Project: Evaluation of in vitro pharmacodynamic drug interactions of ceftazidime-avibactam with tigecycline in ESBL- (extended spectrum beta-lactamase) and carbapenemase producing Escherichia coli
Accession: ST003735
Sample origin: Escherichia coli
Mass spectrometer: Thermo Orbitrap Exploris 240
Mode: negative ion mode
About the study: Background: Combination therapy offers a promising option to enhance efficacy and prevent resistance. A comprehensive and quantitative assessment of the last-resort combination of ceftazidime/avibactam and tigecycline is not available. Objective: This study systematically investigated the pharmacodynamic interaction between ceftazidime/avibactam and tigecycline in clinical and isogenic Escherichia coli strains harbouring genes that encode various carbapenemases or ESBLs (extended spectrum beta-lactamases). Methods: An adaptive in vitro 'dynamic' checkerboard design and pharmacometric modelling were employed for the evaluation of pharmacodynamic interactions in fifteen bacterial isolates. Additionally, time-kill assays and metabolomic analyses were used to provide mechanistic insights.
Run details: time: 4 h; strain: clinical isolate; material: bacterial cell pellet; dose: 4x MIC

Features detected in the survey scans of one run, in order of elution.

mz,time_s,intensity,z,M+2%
808.6229,829,1.2e5,3,-
286.9122,829,1.7e5,-,-
288.9092,829,7.9e4,-,-
73.0296,830,4.3e5,-,-
210.9319,830,1.8e5,-,-
809.2915,831,8.6e4,-,-
429.0884,832,4.4e5,1,9
208.9349,832,4.2e5,-,-
106.0412,832,3.2e5,-,-
356.0872,832,1.7e5,1,8
378.0692,832,9.7e4,1,-
340.1131,832,3.8e5,1,-
362.0953,832,1.2e5,1,-
116.9287,833,4.3e5,-,-
194.9060,834,1.9e6,-,-
134.8948,834,5.8e5,-,-
220.9712,834,7.4e4,-,-
73.0296,835,4.7e5,-,-
274.1410,835,2.2e5,1,-
106.0412,835,5.7e5,-,-
306.0768,835,2.4e5,-,-
306.0656,835,7.2e4,-,-
389.2702,836,1.1e5,-,-
389.0606,836,1.1e5,-,-
75.0088,836,8.8e4,-,-
411.1504,837,1.2e6,1,3
134.0178,837,1.6e5,-,-
487.1356,837,1.4e5,-,-
115.0402,837,7.5e4,-,-
779.3424,838,6.7e5,1,10
427.1241,838,4.7e5,1,8
489.0933,838,2.3e5,1,-
97.2931,838,1.7e5,-,-
314.9658,838,8.6e4,-,-
189.0883,838,8.3e4,-,-
487.1453,838,7.2e4,-,-
191.0200,839,7.8e5,1,-
445.0880,839,6.9e5,1,35
801.3247,839,2.4e5,1,-
179.0384,839,1.9e5,-,-
106.0412,839,1.7e5,-,-
115.0039,839,1.4e5,-,-
61.0182,839,2.3e6,-,-
89.0245,839,3.9e5,-,-
205.0356,839,2.1e5,-,-
371.1580,839,1.1e5,-,-
598.6582,840,1.2e5,1,-
389.2685,840,9.7e4,-,-
817.2985,840,9.4e4,-,-
233.0781,840,8.5e4,-,-
236.9882,841,2.8e5,-,-
341.1472,841,2.2e5,1,-
344.1468,841,1.2e5,1,-
235.9918,841,7.7e4,-,-
134.8948,842,4.7e5,-,-
61.0182,842,2.3e6,-,-
73.0296,842,4.8e5,-,-
505.9887,842,3.5e5,1,-
106.0412,842,1.7e5,-,-
449.1063,842,1.7e5,-,-
195.9061,843,2.6e5,-,-
433.1322,843,1.7e5,1,-
136.8919,843,1.5e5,-,-
356.1722,843,7.5e4,1,-
194.9061,843,1.9e6,-,-
192.9116,844,8.8e4,-,-
210.9319,845,1.9e5,-,-
208.9348,846,5.1e5,-,-
272.8835,846,3.2e5,-,-
273.8833,846,7.4e4,1,-
141.0171,847,2.1e6,-,-
313.9313,847,2.8e5,-,-
286.9122,847,2.1e5,-,-
402.0116,847,1.4e5,1,-
116.9287,848,4.4e5,-,-
288.9092,848,8.8e4,-,-
275.0887,848,8.1e4,-,-
134.8949,849,3.6e5,-,-
141.0171,850,2.1e6,-,-
146.9662,850,5.0e5,-,-
73.0296,850,4.6e5,-,-
173.1046,852,5.4e5,-,-
620.0536,852,3.6e5,1,5
402.9955,852,7.0e4,-,-
309.5235,853,7.8e4,-,-
133.0144,854,2.1e6,-,-
61.0182,855,1.9e6,-,-
179.1206,855,8.0e4,-,-
395.2337,855,1.0e5,-,-
73.0296,856,4.8e5,-,-
261.1278,856,3.9e5,-,-
381.2391,856,2.3e5,-,-
539.3885,856,1.6e5,-,-
131.0828,856,1.6e5,1,-
277.1017,856,1.2e5,-,-
533.3683,856,1.1e5,-,-
575.3650,856,1.0e5,-,-
160.0826,856,1.0e5,-,-
569.3449,856,7.3e4,-,-
136.0996,857,6.5e5,-,-
178.1214,857,5.5e5,-,-
359.2571,857,1.9e5,-,-
180.1218,857,1.7e5,-,-
375.2189,857,1.0e5,-,-
353.2368,857,8.4e4,-,-
162.0982,857,2.1e5,-,-
742.0681,858,7.7e5,1,6
397.2130,858,8.2e4,-,-
179.1206,859,9.6e4,-,-
184.9859,859,3.7e5,1,-
61.0182,860,2.0e6,-,-
255.1077,860,8.5e4,-,-
237.0834,861,1.2e5,-,-
172.9582,862,6.1e5,-,-
264.1023,862,8.3e4,-,-
83.0252,863,6.0e5,-,-
65.0146,863,3.4e5,-,-
106.0412,863,3.0e5,-,-
146.9662,864,6.8e5,-,-
73.0296,864,4.7e5,-,-
61.0182,865,1.9e6,-,-
141.0171,865,2.0e6,-,-
61.0182,867,2.0e6,-,-
156.9911,868,3.7e5,-,-
141.0171,869,2.0e6,-,-
106.0412,869,3.2e5,-,-
194.9060,870,1.3e6,-,-
134.8948,870,3.1e5,-,-
444.0567,870,1.0e5,-,-
141.0171,871,1.9e6,-,-
78.9591,872,2.2e5,-,-
61.0182,872,2.0e6,-,-
194.9060,872,1.7e6,-,-
166.9753,874,4.0e5,-,-
611.1447,874,1.9e5,1,9
194.9061,875,2.0e6,-,-
134.8948,875,3.7e5,-,-
305.0691,875,2.1e5,2,-
106.0412,875,2.0e5,-,-
136.8919,875,1.1e5,-,-
166.9753,875,5.4e5,1,-
78.9591,875,4.2e5,-,-
191.0200,875,1.7e5,-,-
60.0174,875,8.4e4,-,-
205.0356,875,7.9e4,-,-
442.0177,876,9.7e4,-,-
60.0197,877,1.0e5,-,-
106.0412,878,2.5e5,-,-
246.0622,879,1.6e5,1,-
228.0516,879,6.9e4,-,-
61.0182,881,1.9e6,-,-
172.9581,881,6.2e5,-,-
73.0296,881,4.7e5,-,-
482.9618,881,1.0e5,1,-
233.1217,882,4.0e5,1,-
325.0840,882,1.8e5,1,9
145.0985,882,1.6e5,1,-
61.0182,882,1.9e6,-,-
150.1153,882,1.8e5,-,-
236.0962,882,1.3e5,-,-
249.0956,882,1.2e5,-,-
325.2264,882,9.3e4,-,-
160.0826,882,7.5e4,-,-
209.0773,883,1.2e5,-,-
83.0252,884,4.5e5,-,-
60.0174,884,9.7e4,-,-
146.9662,884,8.8e5,-,-
172.9582,884,6.4e5,-,-
61.0183,888,1.9e6,-,-
73.0296,888,4.5e5,-,-
133.0144,889,1.9e6,-,-
630.1039,889,9.2e4,2,-
346.0274,889,7.6e4,1,-
61.0182,889,2.0e6,-,-
579.0273,890,8.6e5,1,5
73.0296,890,4.4e5,-,-
402.9956,890,2.4e5,1,-
289.0102,890,1.6e5,2,-
601.0093,890,1.5e5,1,-
300.0011,890,8.6e4,2,-
638.9648,890,6.9e4,1,-
134.8949,891,2.9e5,-,-
179.0384,891,1.7e5,-,-
172.9582,894,5.1e5,-,-
106.0412,894,2.4e5,-,-
89.0245,894,3.6e5,-,-
61.0182,895,1.9e6,-,-
172.9582,896,5.2e5,-,-
73.0296,896,4.2e5,-,-
141.0171,899,1.9e6,-,-
134.8949,900,2.8e5,-,-
61.0182,902,1.9e6,-,-
73.0296,907,4.3e5,-,-
172.9582,907,5.1e5,-,-
66.1856,907,8.2e4,-,-
83.0252,908,5.3e5,-,-
134.8949,908,2.9e5,-,-
61.0182,909,2.0e6,-,-
194.9061,909,1.5e6,-,-
617.6457,909,1.6e5,1,-
